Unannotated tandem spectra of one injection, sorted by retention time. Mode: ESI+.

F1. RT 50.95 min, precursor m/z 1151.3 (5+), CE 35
830.1 142
906.7 131
938.0 141
1070.1 253
1094.8 133
1121.7 152
1122.8 562
1125.8 177
1133.5 430
1165.6 214
1202.0 771
1204.7 135
1234.0 499
1234.7 251
1274.5 999
1275.1 137
1292.0 135
1292.9 146
1325.4 290
1329.2 184
1336.3 247
1348.3 170
1366.0 337
1367.7 151
1379.6 178
1440.0 148
1480.5 203
1858.9 136

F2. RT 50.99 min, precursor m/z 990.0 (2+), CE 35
457.2 531
556.4 119
627.4 80
741.4 548
796.4 158
814.4 134
840.5 630
909.4 68
927.5 232
953.5 516
972.4 66
1008.5 125
1026.5 310
1052.7 234
1121.5 91
1139.5 532
1165.7 397
1220.6 70
1238.6 478
1239.6 97
1423.9 287
1505.6 86
1522.0 70
1522.7 999
1523.9 240
1685.7 232
1686.8 70
1832.8 124

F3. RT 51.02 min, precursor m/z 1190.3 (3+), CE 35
544.5 203
691.3 204
803.8 250
867.3 171
917.3 280
926.8 222
973.5 162
982.5 294
1049.5 999
1050.6 381
1088.3 237
1141.6 213
1174.1 132
1252.1 416
1253.0 155
1260.8 934
1261.4 439
1269.3 129
1394.7 188
1440.2 440
1504.9 161
1513.6 661
1605.9 713
1606.9 226
1609.8 134
1733.9 178
1853.1 147
1964.3 255

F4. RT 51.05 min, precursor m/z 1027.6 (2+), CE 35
563.4 675
658.4 71
676.5 856
677.4 90
775.5 352
888.5 167
889.5 57
1001.6 139
1006.1 59
1009.6 107
1148.8 70
1166.6 161
1230.7 65
1261.7 126
1279.6 251
1360.8 231
1361.8 76
1377.5 69
1378.6 999
1379.7 187
1473.8 272
1474.7 92
1491.7 921
1492.8 212
1751.8 143
1752.8 76
1850.9 352
1851.8 142

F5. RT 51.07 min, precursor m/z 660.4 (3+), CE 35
457.2 730
513.8 100
546.0 143
556.3 152
566.0 100
570.2 188
596.4 72
601.0 288
614.0 132
617.9 75
619.8 223
624.2 110
625.5 76
641.7 237
642.6 180
645.3 72
703.5 79
712.4 379
741.5 319
761.9 999
840.5 611
843.3 229
897.0 149
908.1 120
917.1 110
927.3 161
1026.4 238
1139.7 97

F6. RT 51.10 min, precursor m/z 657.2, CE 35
204.1 523
274.2 286
291.5 43
292.1 179
366.2 999
407.0 41
413.2 40
417.3 38
458.0 38
520.9 60
529.2 64
542.8 144
549.1 38
557.4 37
563.1 88
577.5 38
594.3 59
598.0 141
600.6 36
611.1 48
616.2 99
619.4 49
620.5 67
625.2 67
636.4 83
638.9 639
639.9 71
648.5 79

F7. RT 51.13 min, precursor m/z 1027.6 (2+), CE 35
563.4 746
658.5 122
676.5 999
677.4 129
775.6 291
888.6 189
1001.6 120
1009.8 69
1148.6 100
1166.5 163
1230.8 110
1261.7 115
1265.7 72
1279.6 277
1360.7 332
1361.7 89
1378.0 285
1378.8 949
1379.7 193
1473.8 312
1474.7 75
1491.1 143
1491.8 848
1492.9 185
1751.9 223
1752.9 82
1851.0 397
1852.0 94

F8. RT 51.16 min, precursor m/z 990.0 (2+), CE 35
457.3 395
556.4 135
741.4 397
796.4 128
814.3 97
840.6 418
841.7 72
909.7 72
927.6 171
953.7 439
972.7 72
1008.5 106
1009.6 75
1026.6 268
1052.8 218
1121.6 91
1139.5 435
1140.5 69
1165.8 255
1238.6 439
1423.9 236
1424.8 69
1505.8 82
1522.8 999
1523.8 312
1685.5 68
1686.3 93
1832.8 101

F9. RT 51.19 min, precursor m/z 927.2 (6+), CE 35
758.4 462
780.1 697
853.8 381
858.6 385
882.2 477
896.6 453
900.1 490
903.9 733
909.2 707
910.1 578
957.7 420
968.5 854
973.0 545
996.8 542
1008.7 481
1033.8 329
1047.9 999
1110.6 433
1121.2 343
1129.5 449
1138.6 505
1144.5 458
1157.7 764
1179.0 687
1181.9 439
1201.0 677
1201.7 721
1234.3 333

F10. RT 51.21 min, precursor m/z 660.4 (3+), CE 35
457.4 426
523.9 222
525.1 147
545.5 165
546.2 536
556.3 231
566.0 123
599.9 187
601.0 596
602.2 232
613.9 211
616.1 160
619.2 137
622.4 183
623.6 130
624.6 141
639.7 260
641.6 518
642.4 672
712.5 297
741.6 221
762.0 999
840.5 368
917.0 163
927.6 148
1026.4 191
1122.7 226
1423.5 124

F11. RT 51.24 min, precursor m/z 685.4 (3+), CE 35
341.1 145
429.2 144
501.4 195
530.3 157
563.4 667
564.3 175
570.9 477
572.1 280
626.1 300
626.8 178
640.5 719
643.6 135
645.6 141
649.0 136
658.4 143
659.7 338
667.0 999
668.1 470
676.5 248
690.0 147
746.2 537
746.9 179
775.6 672
776.6 179
926.3 173
1053.9 237
1166.7 147
1167.7 171

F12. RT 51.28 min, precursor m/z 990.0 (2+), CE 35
457.3 386
556.3 147
627.3 103
741.5 612
796.5 165
814.6 104
840.6 546
909.4 97
927.4 275
953.6 644
973.0 105
1008.2 92
1009.0 110
1026.4 361
1052.6 283
1053.7 97
1121.5 166
1139.6 469
1140.5 116
1165.7 395
1238.5 485
1423.8 284
1424.6 152
1504.8 121
1522.7 999
1523.9 346
1685.6 124
1832.9 175

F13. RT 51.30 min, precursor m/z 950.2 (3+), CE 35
524.2 65
620.5 73
623.0 404
637.3 216
679.5 94
717.5 61
746.5 272
803.0 427
846.6 87
855.4 115
928.6 82
932.1 168
932.8 90
968.6 245
969.6 69
975.6 71
997.9 284
1117.3 82
1244.7 999
1245.8 303
1266.9 177
1295.4 73
1352.0 236
1357.6 119
1358.5 86
1491.8 59
1604.9 180
1605.8 87

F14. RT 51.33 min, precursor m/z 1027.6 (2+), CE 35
563.4 712
564.6 148
658.4 98
676.4 999
677.4 134
775.5 317
888.2 93
889.0 101
1001.8 160
1006.7 97
1009.7 89
1062.4 93
1105.4 102
1166.4 138
1279.5 197
1360.6 291
1378.0 277
1378.9 818
1379.9 185
1473.8 215
1474.9 127
1491.0 101
1491.8 724
1492.8 181
1751.8 89
1752.9 86
1850.6 379
1852.1 101

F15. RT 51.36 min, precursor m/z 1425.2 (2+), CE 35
837.5 32
855.4 47
932.5 81
950.6 220
968.4 112
1156.1 39
1244.7 653
1358.0 92
1400.6 60
1404.4 43
1444.4 57
1516.6 30
1529.8 95
1569.8 35
1586.7 167
1587.9 79
1600.5 32
1604.8 120
1682.5 32
1873.8 38
1880.3 45
1881.0 999
1882.2 171
1994.3 110

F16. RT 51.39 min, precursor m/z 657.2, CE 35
204.0 246
274.1 170
291.9 55
366.2 999
453.3 36
458.9 57
485.3 40
507.2 67
522.6 44
542.9 149
557.3 39
561.2 41
562.3 42
563.5 34
570.8 34
583.2 41
586.2 36
593.6 54
597.1 44
598.0 188
612.2 90
613.2 80
620.5 45
638.9 479
639.8 81
640.8 57
642.0 62
642.9 39

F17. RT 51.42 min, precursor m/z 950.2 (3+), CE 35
524.4 137
614.0 73
622.9 318
637.5 233
679.6 84
689.8 73
746.4 346
794.0 70
803.0 361
835.7 69
836.7 63
855.3 160
928.4 167
932.2 290
932.9 87
968.5 289
969.6 72
975.6 84
997.7 189
1244.7 999
1245.7 133
1266.8 257
1351.6 181
1357.9 164
1470.9 84
1491.8 103
1604.7 277
1605.7 81

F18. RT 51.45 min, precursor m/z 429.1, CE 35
319.0 44
341.0 999
358.8 66
411.1 64

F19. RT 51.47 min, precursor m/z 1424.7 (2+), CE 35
950.5 348
968.7 159
1244.6 507
1245.5 204
1357.6 105
1358.7 120
1375.3 149
1387.5 169
1389.3 103
1399.2 98
1404.6 277
1486.2 97
1514.0 121
1524.1 314
1530.1 396
1532.0 96
1542.2 189
1586.6 110
1601.3 129
1604.6 175
1665.6 158
1673.8 144
1690.9 273
1829.2 102
1881.0 999
1881.9 230
1976.4 100
1994.1 133

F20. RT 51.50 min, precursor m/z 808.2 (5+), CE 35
536.1 133
550.2 136
599.7 197
693.9 146
744.0 103
767.2 252
774.8 362
790.0 218
790.9 140
851.4 244
884.0 135
889.6 99
918.8 142
925.5 233
935.0 177
935.7 174
939.4 519
940.0 207
942.1 348
947.2 105
947.8 869
959.0 101
963.2 142
967.8 999
968.5 315
980.9 511
1095.2 115
1111.4 116

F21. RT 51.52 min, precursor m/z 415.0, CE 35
327.1 999
344.9 108
396.1 46
397.1 156
399.2 42

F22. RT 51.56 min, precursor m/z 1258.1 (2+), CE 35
655.5 713
756.4 999
757.5 132
884.5 262
971.6 869
972.6 140
1068.7 161
1084.7 457
1183.6 240
1231.8 190
1240.4 124
1332.8 262
1431.2 201
1431.9 165
1447.9 614
1526.7 192
1544.2 198
1544.8 388
1545.7 138
1560.9 319
1689.9 249
1741.9 136
1759.9 613
1761.0 172
1803.0 260
1842.9 188
1860.9 583
1861.8 176

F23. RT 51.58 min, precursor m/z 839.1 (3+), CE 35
655.4 620
707.7 151
713.2 95
716.3 83
756.4 412
772.6 103
773.2 144
816.4 100
821.5 278
826.5 62
827.4 237
866.6 87
884.4 75
893.3 222
931.3 838
942.5 77
953.5 150
955.5 109
971.0 67
971.7 148
1035.6 65
1068.6 165
1084.7 67
1093.2 81
1128.8 999
1162.0 67
1171.1 197
1431.7 82

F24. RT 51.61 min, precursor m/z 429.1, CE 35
319.1 45
341.1 999
358.7 89
393.0 56
410.3 34
411.2 99

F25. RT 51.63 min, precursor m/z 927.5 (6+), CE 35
684.5 291
758.5 409
858.4 485
878.0 305
882.1 333
900.3 286
903.5 509
909.1 413
909.8 352
912.8 277
957.6 401
964.7 296
968.4 443
997.0 271
1008.9 366
1029.2 301
1047.6 548
1048.4 999
1049.4 289
1130.4 406
1138.4 534
1157.6 317
1178.5 306
1179.5 496
1201.4 588
1234.3 282
1296.2 291
1322.2 246

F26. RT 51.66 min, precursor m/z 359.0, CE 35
232.1 39
265.0 33
267.8 56
269.0 152
270.1 230
271.1 142
286.3 39
287.1 52
288.1 53
313.1 42
315.2 37
317.2 57
318.1 32
323.2 59
327.0 99
329.1 37
330.6 50
340.5 208
341.1 999
342.1 59
343.0 49
344.8 36
358.7 73

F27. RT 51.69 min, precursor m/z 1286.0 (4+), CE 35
585.3 247
624.3 183
657.2 334
799.4 143
1120.8 220
1142.2 621
1162.2 475
1173.0 169
1242.3 146
1255.3 148
1259.3 140
1263.3 173
1264.4 209
1265.1 999
1267.9 621
1269.5 180
1328.3 734
1398.9 218
1430.7 595
1441.9 340
1443.2 517
1617.7 368
1627.7 249
1662.0 228
1842.2 140
1914.3 218
1915.3 308
1978.3 205

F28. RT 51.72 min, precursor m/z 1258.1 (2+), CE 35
655.2 844
756.5 797
757.5 206
884.7 145
955.5 184
971.6 999
1068.5 211
1069.3 269
1084.8 532
1085.8 208
1231.9 214
1240.2 348
1332.8 235
1413.8 194
1431.7 231
1447.8 782
1448.8 190
1482.7 218
1526.7 302
1544.7 473
1560.9 186
1689.9 211
1703.6 164
1760.1 588
1760.9 243
1803.0 254
1803.9 154
1860.9 374

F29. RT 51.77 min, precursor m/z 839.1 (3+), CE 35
655.5 719
713.4 134
715.0 124
724.7 157
756.5 619
772.2 113
772.9 393
789.5 99
805.7 113
807.4 157
820.9 468
821.7 282
826.2 129
827.4 242
880.4 108
900.3 130
921.9 102
931.2 999
942.8 141
953.4 150
971.6 221
1035.7 312
1046.7 99
1068.4 418
1093.1 258
1128.8 929
1129.7 159
1171.2 154

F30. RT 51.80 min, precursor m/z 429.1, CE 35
318.9 54
341.1 999
358.2 61
358.9 37
411.1 77

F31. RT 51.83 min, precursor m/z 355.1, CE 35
267.0 999
285.0 127
337.1 37
339.1 42

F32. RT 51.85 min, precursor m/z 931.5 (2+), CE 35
470.3 81
487.4 754
501.2 223
572.2 161
600.5 158
671.5 271
701.1 270
772.3 319
818.5 174
913.4 151
914.2 325
919.9 89
976.7 232
1044.3 170
1090.6 310
1144.7 88
1161.7 143
1173.4 404
1262.4 386
1290.6 90
1358.0 113
1361.8 102
1374.8 183
1375.5 999
1376.6 159
1602.8 204
1698.3 93
1715.5 256

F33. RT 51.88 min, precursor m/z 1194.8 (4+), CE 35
366.3 245
657.1 307
1145.8 205
1153.8 143
1161.8 166
1179.8 140
1248.8 127
1276.7 128
1314.7 334
1319.6 162
1320.4 179
1357.0 222
1357.8 127
1361.0 137
1374.0 462
1387.7 333
1389.1 344
1395.5 174
1491.4 177
1506.1 247
1570.2 134
1578.7 161
1651.3 999
1702.9 175
1732.3 776
1733.1 347
1834.3 210
1915.1 295

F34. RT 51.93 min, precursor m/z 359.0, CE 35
268.1 65
269.0 156
270.0 281
271.1 128
288.0 56
313.0 46
315.2 51
317.8 65
327.0 66
329.2 31
340.4 142
341.1 999
342.1 60

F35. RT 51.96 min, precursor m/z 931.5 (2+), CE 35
487.4 565
671.5 193
758.6 371
759.6 171
772.4 175
818.6 216
854.6 195
858.8 172
904.2 410
907.4 281
911.7 205
912.8 169
913.6 440
961.5 704
1034.4 170
1090.8 242
1111.1 214
1134.2 316
1139.6 192
1145.0 371
1161.8 186
1162.5 198
1173.4 310
1206.0 257
1262.4 185
1297.3 181
1375.3 999
1715.5 238

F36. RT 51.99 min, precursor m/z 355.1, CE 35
267.0 999
284.8 145
337.1 35
339.2 34

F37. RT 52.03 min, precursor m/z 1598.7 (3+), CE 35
878.6 49
1325.9 100
1357.0 241
1396.8 146
1406.1 999
1406.7 167
1424.0 104
1454.7 159
1478.9 30
1502.8 505
1517.9 145
1845.2 147
1926.1 210
1950.0 119
1965.3 31

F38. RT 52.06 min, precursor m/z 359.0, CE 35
264.9 31
268.1 62
269.1 147
270.0 190
271.0 117
315.1 45
317.3 32
318.1 66
327.1 74
339.0 52
340.5 188
341.1 999
341.9 37
343.1 34
358.7 59

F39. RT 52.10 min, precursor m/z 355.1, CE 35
267.0 999
284.9 148
337.1 38
339.1 51

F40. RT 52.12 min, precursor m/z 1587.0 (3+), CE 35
778.9 68
1284.2 31
1551.7 999
1664.4 469
1669.6 463
1764.6 228
1766.2 82

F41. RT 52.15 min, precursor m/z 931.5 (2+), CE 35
487.3 823
501.2 157
572.3 161
600.6 242
671.5 272
701.1 224
772.2 418
818.4 216
904.7 117
913.5 441
914.3 344
976.7 229
1004.9 141
1044.4 199
1073.4 180
1090.8 280
1091.6 165
1120.1 155
1161.8 214
1173.4 534
1206.6 224
1262.5 420
1290.7 122
1374.8 174
1375.4 999
1376.5 262
1602.7 264
1715.3 174

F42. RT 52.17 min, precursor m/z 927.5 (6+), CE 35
758.7 199
780.1 437
813.2 175
854.1 182
882.5 217
894.3 184
900.1 251
904.0 582
905.3 217
909.3 190
911.3 390
964.0 296
968.5 414
972.6 302
999.7 173
1047.8 511
1048.6 188
1072.7 239
1102.0 186
1138.6 187
1157.9 241
1176.0 211
1178.8 204
1179.6 227
1181.6 190
1201.4 999
1234.6 198
1296.9 351

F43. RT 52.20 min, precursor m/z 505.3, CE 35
221.3 121
272.8 109
281.1 470
282.1 399
283.1 999
313.2 133
329.4 124
331.3 166
343.2 175
371.4 165
387.3 120
391.3 193
401.1 127
411.0 156
417.1 267
429.4 249
445.4 134
446.1 239
447.2 513
448.4 102
459.7 117
461.0 168
469.3 186
485.0 275
486.5 357
487.1 814
488.1 170
488.9 215

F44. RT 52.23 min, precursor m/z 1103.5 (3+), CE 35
399.2 35
498.3 54
611.3 71
725.2 32
994.6 59
1032.5 57
1056.4 65
1057.1 74
1059.8 30
1082.7 42
1235.2 530
1235.8 244
1292.9 459
1341.2 51
1349.9 999
1350.9 56
1406.5 577
1442.0 672
1491.4 74

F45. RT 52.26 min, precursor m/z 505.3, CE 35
281.0 524
282.1 304
283.1 704
300.4 95
313.3 76
360.9 71
369.2 67
371.4 249
388.6 73
389.4 115
390.8 122
411.0 224
415.1 87
417.2 219
429.4 291
430.6 80
445.1 131
446.0 135
447.3 304
448.6 87
458.9 138
463.9 86
469.0 238
473.2 80
485.0 150
486.9 999
487.9 183
489.1 109

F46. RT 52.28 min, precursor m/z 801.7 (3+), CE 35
469.4 290
547.8 337
580.1 122
597.3 170
604.6 152
723.9 213
724.6 123
742.9 112
755.3 125
761.9 104
783.4 389
784.3 147
789.4 219
790.3 175
854.9 99
873.5 94
904.0 369
904.7 120
939.5 164
958.8 187
968.0 245
968.7 241
1033.4 126
1041.8 310
1106.3 99
1107.1 142
1115.1 999
1115.7 689

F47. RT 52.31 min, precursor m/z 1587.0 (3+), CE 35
640.6 93
671.1 130
1393.1 107
1480.4 158
1483.0 192
1485.9 290
1487.4 62
1488.8 151
1529.4 186
1545.0 65
1627.8 195
1740.7 162
1743.3 113
1745.2 237
1779.5 999
1804.9 908
1824.6 85
1826.6 92
1881.3 143

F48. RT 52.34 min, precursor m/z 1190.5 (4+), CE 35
841.3 436
885.9 753
909.7 447
982.8 934
1049.5 654
1061.0 472
1075.7 458
1084.2 440
1088.3 431
1089.2 474
1121.4 467
1141.7 558
1158.0 513
1169.1 490
1169.7 420
1214.9 616
1219.2 412
1299.9 430
1304.9 461
1370.7 786
1395.8 398
1414.3 506
1432.3 781
1513.7 654
1605.8 999
1606.8 633
1698.8 611
1734.1 445

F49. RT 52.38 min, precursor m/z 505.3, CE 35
281.0 719
282.1 233
283.1 795
313.1 84
329.3 124
331.3 249
343.1 163
371.3 281
372.4 90
389.2 101
390.9 252
410.9 149
412.1 100
415.1 88
417.1 312
429.4 299
431.2 82
446.0 257
447.3 412
459.1 113
461.1 97
463.8 246
469.0 177
485.1 117
486.5 240
487.2 999
488.1 203
489.1 75

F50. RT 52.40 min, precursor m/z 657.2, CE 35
204.0 404
273.9 189
292.0 155
366.2 999
543.0 60
553.1 43
596.7 35
598.0 111
637.2 73
638.3 64
639.2 164
640.4 45

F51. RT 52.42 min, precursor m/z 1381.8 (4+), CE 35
711.0 127
742.4 117
898.6 91
1236.3 126
1260.0 78
1284.7 122
1298.7 79
1301.9 93
1308.8 101
1330.5 158
1339.6 93
1340.3 106
1346.2 125
1359.9 168
1362.4 188
1364.9 112
1424.0 82
1460.0 305
1472.3 253
1496.8 90
1526.3 999
1560.4 87
1599.5 153
1623.2 588
1647.8 179
1677.2 113
1696.0 96
1745.3 268

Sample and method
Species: Homo sapiens
MS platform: Thermo LTQ XL
Sample: fraction: gel slice F; method: gel loaded with 2ug_Protein; material: sweat; treatment: exercise on treadmill; chromatography: Reversed phase; Easy-Spray PepMap 50µm x 150µm, 100Å, 2µm
Study: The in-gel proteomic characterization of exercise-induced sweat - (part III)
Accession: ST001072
